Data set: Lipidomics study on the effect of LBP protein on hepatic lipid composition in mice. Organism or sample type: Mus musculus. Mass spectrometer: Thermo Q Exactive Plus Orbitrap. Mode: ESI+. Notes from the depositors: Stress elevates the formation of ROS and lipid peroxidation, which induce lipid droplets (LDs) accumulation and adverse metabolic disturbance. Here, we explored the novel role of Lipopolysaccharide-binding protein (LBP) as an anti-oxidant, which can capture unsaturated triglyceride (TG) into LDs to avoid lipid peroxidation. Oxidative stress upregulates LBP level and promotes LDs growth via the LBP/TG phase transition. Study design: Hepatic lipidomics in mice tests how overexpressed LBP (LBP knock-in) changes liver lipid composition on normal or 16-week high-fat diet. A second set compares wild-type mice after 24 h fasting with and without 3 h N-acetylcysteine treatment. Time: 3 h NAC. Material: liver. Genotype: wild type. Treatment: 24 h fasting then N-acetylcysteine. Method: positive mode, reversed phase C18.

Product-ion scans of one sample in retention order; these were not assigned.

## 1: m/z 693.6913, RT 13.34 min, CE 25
(252.2676 7)|(264.2677 100)|(265.2709 31)|(282.2779 13)|(283.2808 5)|(612.6124 6)|(613.6075 5)|(630.6186 18)|(631.6205 30)|(658.5844 6)

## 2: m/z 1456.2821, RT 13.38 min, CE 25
(834.6777 87)|(835.6808 100)

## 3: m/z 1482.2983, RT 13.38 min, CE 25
(834.6779 100)

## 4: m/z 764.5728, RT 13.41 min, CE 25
(102.1279 100)|(623.5017 8)

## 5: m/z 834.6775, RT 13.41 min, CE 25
(184.0729 9)|(834.6772 100)

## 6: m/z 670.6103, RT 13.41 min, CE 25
(670.3410 1)|(670.6093 100)|(670.8234 1)|(670.8781 1)

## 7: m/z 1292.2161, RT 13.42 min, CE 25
(644.5943 59)|(670.6096 100)

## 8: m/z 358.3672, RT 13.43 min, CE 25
(89.5889 2)|(157.3337 1)|(193.8219 1)|(358.3671 100)

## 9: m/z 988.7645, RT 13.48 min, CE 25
(102.1278 17)|(252.2681 9)|(264.2677 100)|(278.2833 6)|(282.2780 19)|(301.2343 8)|(382.4071 4)|(616.6348 4)|(628.6348 14)|(646.6477 42)|(852.6859 29)|(970.7477 10)

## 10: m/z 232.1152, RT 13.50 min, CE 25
(164.2052 1)|(164.9374 1)|(232.1151 100)

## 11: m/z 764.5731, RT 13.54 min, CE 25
(102.1279 100)|(623.5018 11)

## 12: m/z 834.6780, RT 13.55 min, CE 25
(184.0729 100)|(834.6809 66)

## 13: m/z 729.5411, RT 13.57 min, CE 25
(99.1003 15)|(184.0740 23)|(301.2399 36)|(661.5454 16)|(711.6629 24)|(729.5396 100)

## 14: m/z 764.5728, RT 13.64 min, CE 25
(102.1279 100)|(623.5021 9)

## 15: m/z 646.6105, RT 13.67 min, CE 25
(264.2687 1)|(301.2467 1)|(646.6097 100)

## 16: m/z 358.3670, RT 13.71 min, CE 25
(89.5890 1)|(98.2689 1)|(193.1222 1)|(340.3541 1)|(358.3669 100)

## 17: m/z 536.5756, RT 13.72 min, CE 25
(85.1012 5)|(167.0552 5)|(256.2627 92)|(284.2940 100)|(299.0605 18)|(301.2384 5)|(536.5759 60)

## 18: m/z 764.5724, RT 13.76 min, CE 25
(102.1279 100)|(623.5020 7)

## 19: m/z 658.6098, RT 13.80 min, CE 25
(658.3478 1)|(658.4029 1)|(658.6093 100)|(658.8749 1)

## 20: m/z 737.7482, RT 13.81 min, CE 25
(102.1279 100)|(264.2679 7)

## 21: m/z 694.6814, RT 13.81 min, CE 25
(77.9775 23)|(102.1281 51)|(264.2680 100)|(301.2251 63)|(356.0694 25)|(395.3153 23)|(575.5010 33)|(597.9774 24)|(618.6184 29)|(676.6602 33)

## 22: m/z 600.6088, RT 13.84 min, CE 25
(250.2524 4)|(264.2679 100)|(600.6063 7)

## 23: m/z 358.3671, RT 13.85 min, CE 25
(110.9386 1)|(254.2975 1)|(358.3671 100)

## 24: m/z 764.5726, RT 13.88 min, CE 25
(102.1279 100)|(623.5030 8)

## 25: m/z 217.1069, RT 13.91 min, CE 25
(80.9483 16)|(83.0495 4)|(89.0598 7)|(90.9766 4)|(101.0594 6)|(111.0441 37)|(129.0547 11)|(143.0696 4)|(155.0699 67)|(173.0806 77)|(199.0952 10)|(217.1055 100)

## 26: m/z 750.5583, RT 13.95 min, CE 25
(88.1124 100)

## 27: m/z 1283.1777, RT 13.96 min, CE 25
(647.5587 7)|(658.6101 100)

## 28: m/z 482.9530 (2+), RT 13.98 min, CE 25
(140.1430 45)|(482.9525 40)|(825.7621 100)|(826.7648 39)

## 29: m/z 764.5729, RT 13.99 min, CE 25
(102.1279 100)|(623.5031 13)

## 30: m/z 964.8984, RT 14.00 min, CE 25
(140.1431 27)|(825.7626 38)|(851.7759 3)|(964.8992 100)

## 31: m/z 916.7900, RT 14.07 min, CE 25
(81.0702 52)|(85.1015 33)|(88.1125 89)|(95.0858 55)|(97.1011 34)|(102.1278 79)|(135.1179 34)|(184.0721 35)|(261.2198 58)|(301.2013 54)|(301.2403 72)|(573.4862 49)|(575.4985 100)|(577.5132 41)|(589.4815 42)|(597.4825 55)|(599.5009 37)|(601.5140 70)|(603.5285 45)|(615.4993 46)|(617.5123 44)|(619.5458 42)

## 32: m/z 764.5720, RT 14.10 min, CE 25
(102.1278 100)|(623.5028 8)

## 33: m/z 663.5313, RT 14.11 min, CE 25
(439.2018 22)|(495.2644 100)|(551.3269 75)|(607.3897 41)

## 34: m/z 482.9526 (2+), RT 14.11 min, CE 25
(89.0600 4)|(140.1430 46)|(283.1745 4)|(482.9527 30)|(783.7161 4)|(825.7621 100)|(826.7646 38)

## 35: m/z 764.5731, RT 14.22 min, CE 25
(102.1278 100)|(623.5018 8)

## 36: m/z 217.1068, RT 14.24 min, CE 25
(80.9482 20)|(83.0492 5)|(89.0596 5)|(90.9772 7)|(101.0597 5)|(111.0440 35)|(129.0544 13)|(155.0699 72)|(173.0804 78)|(199.0959 9)|(217.1055 100)

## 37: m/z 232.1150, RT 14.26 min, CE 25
(144.9925 1)|(173.0805 1)|(232.1147 100)

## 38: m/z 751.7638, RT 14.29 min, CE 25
(88.1124 6)|(102.1279 100)|(264.2677 7)

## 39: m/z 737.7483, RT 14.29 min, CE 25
(88.1124 100)|(264.2681 8)

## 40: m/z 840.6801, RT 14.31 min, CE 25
(252.2679 8)|(264.2679 100)|(282.2785 11)|(292.2991 33)|(642.6532 14)|(644.6755 4)|(655.5621 6)|(660.6649 25)|(822.7182 19)

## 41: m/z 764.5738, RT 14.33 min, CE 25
(102.1280 100)|(623.5026 11)

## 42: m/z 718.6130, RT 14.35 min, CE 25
(89.0602 11)|(166.1808 8)|(184.0733 43)|(212.9914 10)|(264.2669 47)|(301.2253 23)|(308.2764 14)|(577.5160 15)|(658.6260 26)|(718.6169 100)

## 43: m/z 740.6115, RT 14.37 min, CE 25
(88.1125 13)|(89.1155 5)|(301.2123 6)|(599.5016 7)|(672.6256 100)

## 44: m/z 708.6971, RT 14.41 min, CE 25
(264.2674 5)|(301.2022 9)|(301.2434 14)|(369.3487 7)|(439.2027 12)|(483.9812 4)|(495.2643 78)|(551.3271 97)|(605.6323 4)|(607.2872 8)|(607.3904 100)|(663.4516 65)

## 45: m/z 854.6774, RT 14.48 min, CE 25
(81.0703 27)|(95.0861 40)|(109.1009 31)|(121.1014 30)|(173.8471 27)|(184.0732 100)|(197.0810 66)|(488.4945 30)|(553.5102 28)|(576.5135 43)|(581.5394 43)|(598.4896 51)

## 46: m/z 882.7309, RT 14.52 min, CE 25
(88.0761 20)|(88.1125 100)

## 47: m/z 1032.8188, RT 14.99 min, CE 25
(95.0858 5)|(339.2884 4)|(341.3041 5)|(577.5176 100)|(579.5323 8)|(605.5496 21)

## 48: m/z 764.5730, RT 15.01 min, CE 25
(102.1279 100)|(467.4112 7)|(519.4401 6)|(547.4716 5)|(575.5003 5)|(623.5023 17)

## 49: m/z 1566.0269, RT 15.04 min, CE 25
(79.0546 16)|(81.0704 30)|(91.0543 19)|(93.0700 22)|(95.0859 27)|(105.0700 15)|(107.0856 13)|(109.1011 13)|(119.0855 15)|(121.1011 16)|(263.2364 10)|(599.5024 31)|(601.5185 14)|(625.5182 39)|(647.5025 97)|(648.5071 55)|(649.5158 99)|(650.5208 49)|(651.5312 100)|(673.5172 31)|(697.5127 11)|(699.5352 20)

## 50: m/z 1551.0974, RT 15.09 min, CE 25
(102.1279 100)|(599.5021 17)

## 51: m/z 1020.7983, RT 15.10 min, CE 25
(102.1280 49)|(122.9578 20)|(184.0728 70)|(301.2348 100)|(310.3087 41)|(647.4930 28)|(725.3252 19)|(1020.7879 30)

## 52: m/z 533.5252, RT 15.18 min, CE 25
(133.3751 1)|(533.5251 100)

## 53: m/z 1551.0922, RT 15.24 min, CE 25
(81.0703 5)|(95.0859 4)|(102.1279 100)|(274.9676 5)|(599.5018 19)|(649.5173 11)|(650.5213 9)

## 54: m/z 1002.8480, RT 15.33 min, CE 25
(102.1278 100)

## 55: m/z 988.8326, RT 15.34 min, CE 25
(88.1124 100)

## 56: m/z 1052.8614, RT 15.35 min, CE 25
(102.1279 100)

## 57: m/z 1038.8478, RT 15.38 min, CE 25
(88.0761 5)|(88.1124 100)

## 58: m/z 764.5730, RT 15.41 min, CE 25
(102.1279 100)|(465.3933 7)|(491.4103 13)|(577.5177 16)|(623.5022 14)

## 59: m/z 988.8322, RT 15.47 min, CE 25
(88.1124 100)

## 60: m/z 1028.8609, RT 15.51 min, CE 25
(102.1279 100)
